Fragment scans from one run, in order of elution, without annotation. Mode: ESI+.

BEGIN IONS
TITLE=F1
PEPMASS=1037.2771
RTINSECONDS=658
149.0193 21
167.0324 19
221.0661 26
225.0256 27
239.0786 53
281.0374 22
299.0500 64
300.0498 17
355.0599 100
356.0613 27
357.0583 17
359.0197 42
415.0297 19
429.0823 26
END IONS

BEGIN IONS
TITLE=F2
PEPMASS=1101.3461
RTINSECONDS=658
239.0787 12
355.0585 11
356.0610 11
467.0980 24
468.0977 12
541.1183 100
542.1203 45
543.1168 36
581.1127 25
582.1132 17
583.1141 10
615.1381 36
616.1420 11
655.1316 10
END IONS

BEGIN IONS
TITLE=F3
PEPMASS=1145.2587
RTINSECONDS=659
467.0963 27
541.1190 100
542.1208 41
543.1190 31
581.1131 25
582.1085 13
583.1078 14
615.1398 35
616.1418 15
1077.2710 69
1078.2703 59
1079.2710 65
1080.2705 33
1081.2720 15
END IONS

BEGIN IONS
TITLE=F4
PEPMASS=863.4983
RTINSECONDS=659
270.9741 2
325.2005 1
583.2501 16
584.2531 5
585.2675 1
605.2272 1
607.2532 5
608.2557 2
609.2618 2
641.5193 1
860.5685 1
861.4827 5
861.5965 1
863.4973 100
END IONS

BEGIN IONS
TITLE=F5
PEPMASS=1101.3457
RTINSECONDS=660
239.0798 13
355.0597 19
467.0977 29
468.0928 19
469.0921 12
541.1176 100
542.1194 59
543.1158 33
544.1171 21
581.1080 16
582.1102 21
615.1373 47
655.1326 13
1098.2396 14
END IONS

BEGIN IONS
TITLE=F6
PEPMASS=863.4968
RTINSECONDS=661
226.9348 1
270.9712 1
583.2529 13
584.2567 5
585.2490 1
591.4891 1
607.2538 6
608.2556 1
609.2645 3
610.2755 1
611.2640 1
641.5187 1
861.4809 5
863.4988 100
END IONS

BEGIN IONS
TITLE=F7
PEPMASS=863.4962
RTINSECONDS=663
226.9345 2
270.9691 2
581.2402 1
583.2524 15
584.2518 3
585.2534 1
586.2720 1
607.2565 6
608.2512 1
609.2601 2
610.2706 1
641.5206 1
861.4810 6
863.4973 100
END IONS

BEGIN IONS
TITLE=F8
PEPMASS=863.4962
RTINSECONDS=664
226.9315 1
270.9745 1
329.0217 1
583.2487 16
584.2543 5
585.2603 1
591.4944 1
607.2520 4
608.2543 2
609.2682 5
641.5051 2
861.2632 1
861.4800 5
863.4979 100
END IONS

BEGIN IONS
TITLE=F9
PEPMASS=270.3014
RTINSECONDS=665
83.0501 8
109.0470 3
114.1007 3
172.0627 3
186.2007 35
226.2344 25
230.1227 7
254.2258 3
268.2497 3
270.2996 100
END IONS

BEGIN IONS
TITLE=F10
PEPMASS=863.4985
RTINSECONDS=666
226.9339 2
270.9722 2
583.2523 18
584.2587 4
585.2478 1
607.2538 4
608.2583 3
609.2666 3
610.2585 1
641.5078 1
661.5552 1
861.4901 5
861.6064 2
863.4973 100
END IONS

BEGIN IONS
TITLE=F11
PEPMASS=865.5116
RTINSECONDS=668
270.9710 2
301.1989 1
583.2517 17
584.2541 5
585.2536 2
592.5033 1
607.2590 5
608.2542 3
609.2667 3
610.2716 2
641.5070 2
642.5226 1
863.4987 86
865.5131 100
END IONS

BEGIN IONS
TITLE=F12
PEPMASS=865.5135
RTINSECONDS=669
226.9345 2
270.9706 1
583.2493 21
584.2543 7
585.2531 1
589.2424 1
607.2532 4
608.2631 2
609.2723 5
641.5119 2
661.5322 1
862.4810 2
863.5000 83
865.5122 100
END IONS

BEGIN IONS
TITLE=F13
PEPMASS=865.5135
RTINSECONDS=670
270.9670 1
325.2122 1
329.0122 1
582.2563 1
583.2521 16
584.2550 4
591.4891 1
607.2541 4
609.2737 6
610.2746 1
641.5261 1
862.4908 2
863.4977 73
865.5131 100
END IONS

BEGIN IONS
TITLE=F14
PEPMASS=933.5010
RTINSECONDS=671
232.9302 3
583.2510 8
584.2588 2
609.2730 2
637.2451 3
862.4879 3
863.4988 83
864.5017 41
865.5115 100
866.5160 54
867.5156 15
868.5145 5
931.4740 5
933.5068 3
END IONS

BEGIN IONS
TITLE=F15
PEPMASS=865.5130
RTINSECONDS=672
226.9336 2
270.9743 1
583.2512 14
584.2584 5
585.2505 2
607.2526 3
608.2562 2
609.2693 7
610.2738 2
641.5273 1
862.4874 2
863.3887 1
863.4973 61
865.5120 100
END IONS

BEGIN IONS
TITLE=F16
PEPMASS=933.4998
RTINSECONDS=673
345.0081 2
345.1394 2
583.2507 4
584.2553 3
621.2609 2
637.2560 2
863.4979 58
864.4990 33
865.5130 100
866.5184 39
867.5156 18
868.5191 5
931.4807 2
933.5013 4
END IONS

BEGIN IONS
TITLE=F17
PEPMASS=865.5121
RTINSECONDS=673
226.9341 1
270.9689 2
301.1979 1
327.2270 1
329.0128 1
583.2507 17
584.2599 5
585.2505 2
607.2505 2
609.2681 6
610.2701 2
862.4985 2
863.4974 52
865.5135 100
END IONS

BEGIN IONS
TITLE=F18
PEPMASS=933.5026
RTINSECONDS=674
583.2551 6
584.2510 3
622.2673 2
637.2510 2
862.4774 2
863.4952 55
864.5023 31
865.5139 100
866.5157 45
867.5234 16
868.5259 3
931.4882 4
931.5975 2
933.5054 5
END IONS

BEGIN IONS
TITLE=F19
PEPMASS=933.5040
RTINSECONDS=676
226.9328 2
583.2496 6
609.2635 3
637.2487 4
655.2527 2
661.2078 2
862.4879 3
863.4985 64
864.5007 24
865.5118 100
866.5172 56
867.5152 20
868.5258 5
931.1739 2
END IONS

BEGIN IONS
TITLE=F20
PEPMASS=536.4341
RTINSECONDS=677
95.0532 38
107.0551 40
119.0569 100
121.0722 56
133.0748 55
145.0752 50
147.0919 49
157.0778 44
159.0922 42
171.0943 46
185.1108 36
197.1121 34
209.1137 38
444.3714 49
END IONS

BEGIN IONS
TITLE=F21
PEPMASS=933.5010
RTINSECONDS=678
583.2575 4
623.2379 2
637.2509 2
653.2785 2
655.2628 3
862.4874 2
863.4966 44
864.5011 22
865.5127 100
866.5165 54
867.5205 19
868.5419 3
931.4942 3
933.4953 3
END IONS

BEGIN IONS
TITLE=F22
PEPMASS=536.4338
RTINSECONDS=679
95.0531 58
105.0391 63
107.0558 70
119.0572 100
121.0722 96
133.0742 91
145.0755 91
147.0917 90
157.0772 96
159.0928 62
171.0943 78
173.1092 57
177.1420 85
444.3687 76
END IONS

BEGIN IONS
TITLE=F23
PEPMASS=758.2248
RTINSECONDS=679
149.0202 35
167.0322 24
221.0661 24
225.0254 23
239.0775 39
281.0375 47
299.0495 100
300.0517 28
341.0090 23
355.0604 40
359.0193 65
415.0308 37
429.0841 33
503.1026 28
END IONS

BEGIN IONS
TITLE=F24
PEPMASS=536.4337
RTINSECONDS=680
95.0531 46
119.0566 100
121.0727 71
133.0740 70
145.0757 62
147.0911 63
157.0768 63
159.0933 64
171.0943 57
177.1416 49
185.1112 41
197.1113 53
209.1134 45
444.3707 52
END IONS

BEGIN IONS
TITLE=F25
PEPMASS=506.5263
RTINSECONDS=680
83.0505 3
97.0671 2
123.0899 2
212.2200 2
239.2197 6
256.2476 13
257.2508 2
268.2375 2
268.2856 83
269.2886 18
270.2906 2
366.3638 2
437.1893 2
506.5261 100
END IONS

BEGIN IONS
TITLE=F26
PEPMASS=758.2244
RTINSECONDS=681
149.0199 18
167.0326 28
221.0655 19
225.0252 21
239.0783 36
281.0367 34
299.0496 100
300.0500 25
341.0077 20
355.0602 41
359.0197 55
415.0288 32
429.0827 29
503.1042 22
END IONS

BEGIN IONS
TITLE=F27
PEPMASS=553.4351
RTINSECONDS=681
119.0566 15
121.0722 11
133.0738 13
145.0758 11
147.0912 12
157.0776 13
159.0927 13
171.0939 13
191.1223 12
205.1393 31
459.3573 50
460.3589 17
551.4224 26
551.4983 100
END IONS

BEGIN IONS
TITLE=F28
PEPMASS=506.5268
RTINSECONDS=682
83.0515 1
95.0527 3
97.0688 3
184.1852 2
239.2202 5
256.2477 12
268.2853 82
269.2878 16
270.2978 1
408.4176 2
436.4488 1
437.1872 2
464.4797 1
506.5263 100
END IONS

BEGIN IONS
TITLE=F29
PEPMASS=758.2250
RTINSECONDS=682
149.0192 20
167.0328 22
221.0656 19
225.0250 22
239.0774 40
281.0384 35
299.0490 100
300.0494 18
341.0085 19
355.0606 35
359.0183 49
415.0298 34
429.0818 25
503.1031 22
END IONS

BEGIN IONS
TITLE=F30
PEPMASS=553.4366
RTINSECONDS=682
119.0569 44
121.0730 26
133.0743 28
145.0759 22
157.0777 25
171.0941 20
173.1101 19
177.1422 22
185.1112 19
205.1390 56
459.3573 87
460.3616 23
551.4226 35
551.4993 100
END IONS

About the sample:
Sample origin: Cyanobacteria
Acquired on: maXis
Run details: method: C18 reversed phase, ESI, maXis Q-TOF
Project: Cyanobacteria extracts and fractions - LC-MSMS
